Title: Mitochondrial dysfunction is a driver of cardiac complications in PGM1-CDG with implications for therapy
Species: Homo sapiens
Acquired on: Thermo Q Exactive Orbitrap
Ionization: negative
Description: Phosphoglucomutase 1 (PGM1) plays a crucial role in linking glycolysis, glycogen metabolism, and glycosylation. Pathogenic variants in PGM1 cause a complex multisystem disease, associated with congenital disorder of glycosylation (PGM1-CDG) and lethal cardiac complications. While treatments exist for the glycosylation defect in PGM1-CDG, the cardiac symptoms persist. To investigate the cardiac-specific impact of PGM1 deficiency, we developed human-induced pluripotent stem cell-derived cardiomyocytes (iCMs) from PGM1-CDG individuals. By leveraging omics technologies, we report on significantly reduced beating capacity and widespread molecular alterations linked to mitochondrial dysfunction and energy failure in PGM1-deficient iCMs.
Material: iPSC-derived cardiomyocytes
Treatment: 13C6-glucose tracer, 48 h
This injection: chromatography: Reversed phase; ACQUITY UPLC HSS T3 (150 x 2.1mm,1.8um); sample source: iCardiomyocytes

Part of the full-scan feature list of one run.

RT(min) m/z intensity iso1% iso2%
18.14 119.035 5.4e6 - -
18.15 274.166 1.6e6 - -
18.18 303.192 4.9e5 - -
18.22 159.066 1.6e6 9 -
18.22 142.124 1.5e6 - -
18.25 505.989 1.3e7 - -
18.25 527.971 1.7e6 - -
18.26 200.859 6.7e5 - -
18.27 141.017 1.4e7 - -
18.27 212.075 1.3e7 - -
18.29 130.944 1.2e7 - -
18.31 116.929 1.5e7 - -
18.31 506.993 1.3e6 - -
18.33 133.014 5.1e6 - -
18.38 141.017 1.5e7 - -
18.38 130.944 1.2e7 - -
18.38 230.869 5.0e5 - -
18.39 212.075 1.2e7 - -
18.45 119.035 5.4e6 - -
18.46 133.014 5.3e6 - -
18.46 116.921 3.4e6 - -
18.46 137.024 7.6e5 - -
18.46 154.124 5.5e5 - -
18.54 130.944 1.2e7 - -
18.54 119.035 4.8e6 - -
18.54 101.024 3.5e6 - -
18.55 116.929 1.6e7 - -
18.60 99.045 1.0e6 - -
18.61 130.944 1.2e7 - -
18.62 157.087 3.3e6 - -
18.64 240.124 9.0e5 - -
18.67 141.092 3.2e6 - -
18.67 171.066 3.1e6 - -
18.68 119.035 4.5e6 - -
18.68 240.124 7.1e5 - -
18.70 186.114 2.2e6 - -
18.73 133.014 4.4e6 - -
18.74 116.929 1.5e7 - -
18.74 171.066 2.8e6 - -
18.75 130.944 1.2e7 - -
